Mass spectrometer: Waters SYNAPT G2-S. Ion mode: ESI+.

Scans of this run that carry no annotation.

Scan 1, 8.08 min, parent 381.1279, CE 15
263.059 100
313.341 100
142.008 96
250.287 96
152.085 92
153.035 79
279.085 76
290.072 76
180.888 72
194.999 72
149.021 64
222.938 60
376.826 60

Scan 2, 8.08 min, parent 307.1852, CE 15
156.066 100
248.129 100
185.132 96
165.073 92
192.114 92
250.900 69
307.189 65
139.879 62
156.896 62
142.934 61
134.870 54
209.868 54
279.130 54

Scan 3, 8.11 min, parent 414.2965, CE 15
396.227 100
396.216 36
329.173 16
229.160 15
397.228 12
271.069 12
306.309 9
201.147 9
186.038 8
318.332 8
105.073 7
145.097 7
387.265 7
397.463 7
219.084 7
241.190 7
277.095 7
214.025 6
355.725 6
398.238 6
410.829 6
179.092 6

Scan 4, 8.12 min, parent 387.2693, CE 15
387.272 100
272.025 30
151.033 21
302.125 16
347.148 16
130.048 14
149.025 13
332.887 13
153.033 12
224.110 12
360.231 12
197.132 11
203.831 11
210.072 11
258.222 11
152.071 10
157.064 10
260.814 10
333.154 10
207.114 9
259.156 9
269.247 9

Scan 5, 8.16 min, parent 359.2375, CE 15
359.238 100
282.748 4
131.137 3
303.300 3
301.370 3
175.186 3
251.180 2
308.114 2
328.938 2
350.814 2
145.017 2
162.169 2
235.049 2
261.261 2
356.824 2
332.867 2
301.152 2
309.916 2
344.770 2
349.892 2
120.160 2
347.201 2

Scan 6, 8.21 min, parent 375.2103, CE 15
174.032 100
225.906 67
147.081 55
228.823 52
186.136 50
292.199 38
276.173 35

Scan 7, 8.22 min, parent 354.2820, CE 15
293.174 100
180.987 92
110.973 70
224.146 70
189.099 56
192.179 52

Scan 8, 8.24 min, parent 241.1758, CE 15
153.061 100
180.870 62
216.854 51
153.038 45
179.973 43
207.090 43
212.800 43
151.065 39
164.802 39
129.162 38
218.076 38
135.021 36
226.935 36
136.174 35
165.068 32
154.108 31
238.042 30
127.114 27
161.970 27
225.053 27
159.834 26
139.017 25

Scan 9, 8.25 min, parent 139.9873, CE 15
130.410 100
133.664 46

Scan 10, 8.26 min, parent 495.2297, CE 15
184.069 100
422.106 93
385.923 68
393.373 64
275.747 57
495.234 56
495.223 53
480.961 49
381.887 48
226.946 41
261.944 39
408.968 38
416.503 35
427.248 35
354.895 33
454.097 33
259.170 30
315.162 30
354.072 30
281.090 28
322.275 28
483.235 28

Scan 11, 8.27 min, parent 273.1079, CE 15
152.060 100
173.116 37
106.071 33
136.980 33
124.087 31
215.864 29
158.096 27
213.133 27
229.113 27
256.088 26
158.975 26
214.094 23

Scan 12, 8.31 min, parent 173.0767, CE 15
158.097 100
145.087 43
133.069 35
132.052 23
145.061 22
131.061 16
107.047 15

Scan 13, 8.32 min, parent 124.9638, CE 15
101.454 100

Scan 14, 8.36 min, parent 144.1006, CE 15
144.100 100

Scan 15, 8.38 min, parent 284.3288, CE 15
284.327 100
284.333 84
152.062 10
238.981 10
130.901 10
118.046 8
204.190 7
174.104 7
113.925 6
171.151 6
209.224 6
249.209 5
161.023 5
196.905 5
161.062 5
109.884 5
130.940 5
187.890 5
226.110 5
251.717 5
275.943 5
206.253 4

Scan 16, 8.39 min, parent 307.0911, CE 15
238.076 100
188.105 81
163.071 63
302.754 53
105.033 51
262.218 51
127.055 45
157.096 43
179.119 38
282.354 35
250.889 34
169.099 32
129.068 31
250.132 31
163.076 31
267.788 26
276.831 26
117.008 25
141.877 25
220.095 25
229.186 25
182.897 24

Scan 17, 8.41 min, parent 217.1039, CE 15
147.119 100
143.071 88
119.086 77
159.078 73
192.078 60
116.055 54
115.055 42
136.022 37
161.077 31
173.126 31
126.046 29
203.136 29

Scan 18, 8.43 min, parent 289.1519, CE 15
220.267 100
289.153 81
284.293 65
211.001 52
252.992 48
227.925 42
194.031 40
255.710 40
243.301 39
206.157 37
220.923 37
142.847 36
263.219 36
230.127 35
161.166 34
194.923 33
237.115 33
271.026 33
268.767 32
228.017 32
282.138 31
122.038 31

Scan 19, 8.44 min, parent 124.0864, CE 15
109.311 100
114.663 64

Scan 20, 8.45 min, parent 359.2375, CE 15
359.238 100
349.088 13
152.034 11
122.981 8
282.835 7
157.063 6
305.166 6
219.135 5
319.216 5
144.102 4
284.765 4
185.888 3
284.822 3

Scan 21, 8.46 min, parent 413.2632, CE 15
148.016 100
380.276 97
116.057 84
132.102 74
261.128 68
243.758 63
295.222 61
289.152 58
174.131 55
284.273 55
297.239 55
156.038 50
297.285 50
413.262 49
207.108 47
244.884 47
357.147 47
396.214 45
185.080 42
298.291 42
302.876 42
131.083 39

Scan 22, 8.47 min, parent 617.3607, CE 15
505.339 100
535.811 78
182.056 69
209.237 62
421.800 60
599.473 58
445.007 56
564.702 53
186.994 51
413.315 51
140.071 48
359.959 47
217.044 44
288.898 44
534.017 44
286.837 42
499.355 42
284.809 40
468.686 40
603.356 40
223.030 38
253.068 38

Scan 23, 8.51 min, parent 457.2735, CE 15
457.273 100
313.160 1

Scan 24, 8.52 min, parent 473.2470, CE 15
473.250 100
324.767 7
203.141 7
359.372 6
287.171 6
344.366 5
330.666 5
405.339 5
155.971 4
363.236 4
293.176 4
434.084 4
200.931 4
331.889 3
380.796 3
407.267 3
240.880 3
262.945 3
342.841 3
378.028 3
287.926 3
128.986 3

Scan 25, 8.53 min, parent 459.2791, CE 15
459.276 100
341.204 11
243.949 11
326.824 9
383.070 9
362.055 7
437.379 7
325.157 6
326.304 6
341.224 6
122.971 5
182.893 5
263.886 5
385.167 5
190.067 5
326.808 5
419.810 5
211.025 4
142.949 4
246.842 4
305.999 4
349.173 4

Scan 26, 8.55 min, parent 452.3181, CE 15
321.196 100
406.445 81
294.001 51
338.835 49
145.104 47
230.800 42
314.925 39
399.079 39
413.260 34
432.072 34
205.010 32
292.760 29
273.057 27
155.070 25
191.959 25
303.083 25
310.067 25
311.083 25
344.801 25
317.200 24
339.215 24

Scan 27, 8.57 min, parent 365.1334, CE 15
365.134 100
194.835 5
206.847 5
306.954 4
354.397 4
324.156 3
222.156 3
242.214 3
258.184 3
358.398 3
289.160 3
297.765 3
349.207 3
184.891 3
129.886 2
298.257 2
105.031 2
314.995 2
105.069 2
166.101 2
243.123 2
253.743 2

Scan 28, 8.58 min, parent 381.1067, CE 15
213.951 100
151.038 56
310.871 56
306.944 48
141.020 46
174.100 46
256.858 44
159.083 40
222.911 40
346.090 40
106.042 39
296.324 38
157.100 36
300.791 34
242.979 32
184.888 30
379.162 30
183.792 28
231.827 28
330.707 28

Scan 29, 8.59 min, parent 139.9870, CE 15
102.954 100
101.373 60

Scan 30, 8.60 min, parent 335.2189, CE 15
335.218 100
217.920 61
221.107 41
172.081 34
235.990 34
136.893 31
198.231 30
140.942 27
213.113 27
100.074 26
149.995 25
265.043 23
296.286 23
197.917 22

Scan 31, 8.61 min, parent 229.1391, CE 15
188.109 100
213.110 72
164.108 64
168.138 64
142.159 62
168.051 62
214.050 59
186.097 56
189.111 54
132.078 46
188.118 44
188.062 41
170.070 38
144.079 36
190.960 36

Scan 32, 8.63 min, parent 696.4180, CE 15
511.277 100
481.411 67
590.389 64
625.352 63
696.412 60
450.979 58
471.660 55
375.874 51
359.986 50
327.171 50
208.205 48
184.888 46
493.254 46
391.180 45
426.933 45
625.321 45
635.153 45
654.390 45
420.788 44
654.345 44
287.845 43
591.968 43

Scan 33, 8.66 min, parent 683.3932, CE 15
683.387 100
683.399 90
659.691 30
639.709 19
640.038 17
659.365 12
660.047 10
639.693 10
620.863 9
640.379 7
610.012 7
577.880 7
661.808 6
654.386 6
467.142 6
604.682 6
170.005 6
630.718 6
375.178 5
307.737 5
331.170 5
443.878 5

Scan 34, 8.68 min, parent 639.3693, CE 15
639.367 100
615.664 3
594.547 2
601.318 2
632.813 2
626.820 2
595.685 2
451.222 2
610.007 2
560.804 2
527.800 2
610.681 2
427.827 2
596.013 2
595.317 1
177.117 1
303.141 1
614.919 1
618.265 1
386.046 1
616.003 1
548.239 1

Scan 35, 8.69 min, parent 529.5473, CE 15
488.229 100
184.888 98
201.109 82
330.764 77
119.088 68
111.042 66
163.076 59
242.921 59
414.961 59
242.844 52
390.188 52
453.749 52
121.067 50
275.233 50
140.066 48
277.212 48
455.245 45
269.248 43
283.266 43
489.318 43
278.947 41
189.123 38

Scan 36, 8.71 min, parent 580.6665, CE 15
580.666 100
227.094 2
133.086 2
552.303 1
515.773 1
129.003 1
294.952 1
255.214 1
398.355 1
556.001 1
297.951 1
424.853 1
158.891 1
221.910 1
559.290 1
339.418 1
451.222 1
451.233 1
497.529 1
539.366 1
374.121 1
538.954 1

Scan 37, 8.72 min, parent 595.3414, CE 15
595.341 100
507.614 2
495.817 2
551.311 2
507.280 2
585.319 2
492.492 2
292.232 2
512.609 2
434.426 2
459.775 2
515.507 1
126.022 1
174.146 1
331.164 1
345.112 1
320.249 1
516.273 1
119.086 1
289.304 1
118.895 1
190.997 1

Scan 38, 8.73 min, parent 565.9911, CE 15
565.991 100
223.139 2
271.148 2
451.228 2
536.965 1
523.859 1
375.700 1
509.961 1
441.231 1
537.274 1
537.302 1
528.059 1
544.091 1
537.644 1
479.254 1
331.177 1
405.708 1
465.269 1
471.243 1
545.232 1
537.785 1
536.643 1

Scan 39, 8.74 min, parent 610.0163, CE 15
610.015 100
610.025 49
566.326 16
213.146 14
585.588 11
522.309 11
566.662 9
494.394 9
360.827 9
416.316 8
453.450 8
581.338 8
300.882 7
409.850 7
473.132 7
470.761 6
524.864 6
406.748 6
449.765 6
298.004 6
585.985 6
226.080 6

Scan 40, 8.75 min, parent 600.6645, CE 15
350.744 100
313.300 91
581.005 87
479.026 85
312.289 73
521.630 73
192.023 70
266.110 69
327.812 61
424.718 60
362.767 57
343.128 55
600.659 49
386.806 45
107.048 43
495.238 42
347.153 40
467.813 40
331.170 39
312.088 36
470.154 36
247.206 34

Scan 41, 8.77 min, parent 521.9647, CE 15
521.964 100
457.431 5
513.463 4
144.120 4
401.445 4
371.315 4
166.203 4
509.825 3
513.710 3
375.196 3
418.060 3
350.039 3
350.654 3
482.378 3
295.675 3
463.257 3
197.173 3
398.715 3
473.009 3
315.175 3
393.250 3
462.421 3

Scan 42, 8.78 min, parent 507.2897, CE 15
507.288 100
243.116 6
375.198 6
485.258 6
427.231 5
126.063 4
503.385 4
239.003 4
139.071 4
188.023 4
440.243 4
369.393 4
451.405 4
112.113 3
491.708 3
406.734 3
351.243 3
446.117 3
110.857 3
359.206 3
331.177 3
351.093 3

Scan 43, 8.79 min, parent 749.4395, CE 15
749.440 100
611.314 2
401.344 1
573.820 1
684.399 1
683.395 1
667.956 1
216.838 1
582.311 1
452.490 1
669.171 1
692.900 1
331.171 1
715.018 1
301.052 1
708.354 1
607.435 1
673.202 1
653.206 1
704.415 1
111.042 1
562.488 1

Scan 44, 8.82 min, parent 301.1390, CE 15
152.108 100
166.071 83
273.180 83
184.084 73
132.052 73
266.866 56
161.084 56
301.136 54
184.886 46
132.081 41
148.108 41
220.086 41
238.180 39

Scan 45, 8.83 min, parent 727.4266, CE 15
727.427 100
551.801 3
545.869 3
133.089 3
616.149 3
507.781 2
695.264 2
708.221 2
140.068 2
601.203 2
684.392 2
688.327 2
273.936 2
387.787 2
353.159 2
712.848 2
478.748 2
543.314 2
684.866 1
645.021 1
717.577 1
184.888 1

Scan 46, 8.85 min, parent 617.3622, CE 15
617.361 100
492.051 7
346.004 6
293.019 4
293.059 4
591.315 4
574.307 4
244.856 4
427.424 4
496.522 4
158.174 4
420.831 4
615.685 4
377.313 4
486.271 4
435.527 3
295.949 3
449.768 3
479.750 3
440.055 3
549.496 3
320.116 3

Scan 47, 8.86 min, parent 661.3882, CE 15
661.385 100
394.712 8
463.089 7
551.304 7
507.383 6
627.938 6
615.352 6
168.079 6
538.795 6
397.000 6
453.261 6
581.478 6
565.044 5
618.499 5
466.820 5
616.134 5
228.071 5
578.754 5
356.091 4
648.826 4
521.493 4
530.751 4

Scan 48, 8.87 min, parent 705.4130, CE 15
705.416 100
232.893 9
336.067 6
642.849 6
242.928 5
366.797 5
690.540 5
539.361 5
226.116 4
374.127 4
198.056 4
522.635 4
166.178 4
474.412 4
436.857 4
396.952 4
576.090 4
655.352 3
523.663 3
576.345 3
616.133 3
538.785 3

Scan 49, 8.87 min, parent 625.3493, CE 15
507.294 100
352.818 81
311.293 69
133.086 59
311.097 58
311.240 58
495.263 53
584.822 51
184.888 49
113.059 46
375.198 46
119.084 44
420.861 44
436.050 44
492.256 44
600.680 44
113.124 42
328.300 42
450.808 42
555.335 42
216.917 41
378.844 41

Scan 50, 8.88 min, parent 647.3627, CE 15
647.365 100
216.899 39
222.824 34
624.024 34
591.326 29
140.065 26
158.964 26
551.069 25
399.457 25
419.219 22
461.708 21
612.654 21
620.883 20
164.934 19
396.751 19
105.069 19
324.184 19
605.142 19
302.279 18
467.089 18
510.079 18
196.867 17

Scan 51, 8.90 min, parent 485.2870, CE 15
485.285 100
233.936 12
314.211 11
323.234 11
161.190 10
249.013 10
269.203 10
407.213 10
103.998 9
246.795 9
221.046 8
293.806 8
451.968 7
435.902 7
381.725 7
431.656 7
271.998 7
132.142 7
459.292 6
272.750 6
472.201 6
474.115 6

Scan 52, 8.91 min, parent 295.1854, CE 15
182.781 100
192.994 77
138.089 69
192.893 69
153.917 62
181.161 62
190.047 62
128.980 59
263.141 59
269.699 56
200.036 54
206.104 49
240.117 49
252.230 49
281.209 49
189.052 46
237.890 41
132.945 38

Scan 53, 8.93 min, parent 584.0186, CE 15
311.294 100
227.158 36
361.770 32
455.829 28
327.249 27
283.262 24
449.854 23
514.893 23
271.113 22
506.105 22
397.033 21
202.193 19
318.775 19
469.191 15
552.296 15
300.884 14
346.840 13
401.226 13
129.955 13
444.131 13
530.285 13
538.120 13

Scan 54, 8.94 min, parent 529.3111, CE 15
529.314 100
389.045 63
184.886 58
331.170 57
457.273 52
175.993 48
353.213 42
183.977 39
142.058 37
353.665 36
122.926 34
282.871 33
349.221 33
521.914 33
149.048 31
505.042 31
104.949 30
154.965 30
360.002 30
415.856 27
458.837 27
157.999 25

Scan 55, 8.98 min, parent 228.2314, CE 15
228.232 100
103.926 31
123.039 20
210.903 18
180.146 17
158.101 16
172.962 16
188.146 16
185.888 16
105.914 15
155.078 15
117.918 15
174.133 14
140.949 14
109.134 13
151.092 13
222.219 13
158.821 13
105.045 12
140.873 12
146.135 12
119.072 11

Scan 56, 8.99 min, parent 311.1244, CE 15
121.101 100
129.070 74
287.719 59
254.046 57
288.023 50
142.943 45
261.035 45
301.216 45
306.141 45
164.926 40
137.093 36
225.123 34
160.958 33
261.021 33
296.169 33
110.059 31
108.046 29
184.891 26
267.934 26

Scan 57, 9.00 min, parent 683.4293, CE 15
683.428 100
557.279 2
597.318 2
579.034 2
303.150 2
482.212 1
539.345 1
421.280 1
603.493 1
652.061 1
425.203 1
473.859 1
628.311 1
142.061 1
415.942 1
449.241 1
557.626 1
216.921 1
259.118 1
319.154 1
343.075 1
546.575 1

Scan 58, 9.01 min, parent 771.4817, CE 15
771.481 100
652.055 10
731.640 9
390.419 8
305.991 8
462.768 8
726.470 8
642.696 8
583.966 7
600.865 7
600.679 7
466.448 6
758.719 6
545.517 6
726.352 6
313.127 6
484.249 6
377.127 6
666.921 6
704.914 6
712.402 6
726.384 6

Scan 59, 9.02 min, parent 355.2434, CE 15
313.135 100
241.082 93
329.186 77
114.984 65
172.124 56
273.157 51
315.165 44
315.228 44
266.992 37
134.098 33

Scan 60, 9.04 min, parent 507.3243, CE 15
507.324 100
421.221 3
235.994 2
381.184 2
491.569 1
243.116 1
268.991 1
227.133 1
395.229 1
471.465 1
355.399 1
374.682 1
504.053 1
380.048 1
397.137 1
110.097 1
343.304 1
350.900 1
137.074 1
187.878 1
421.208 1
449.249 1
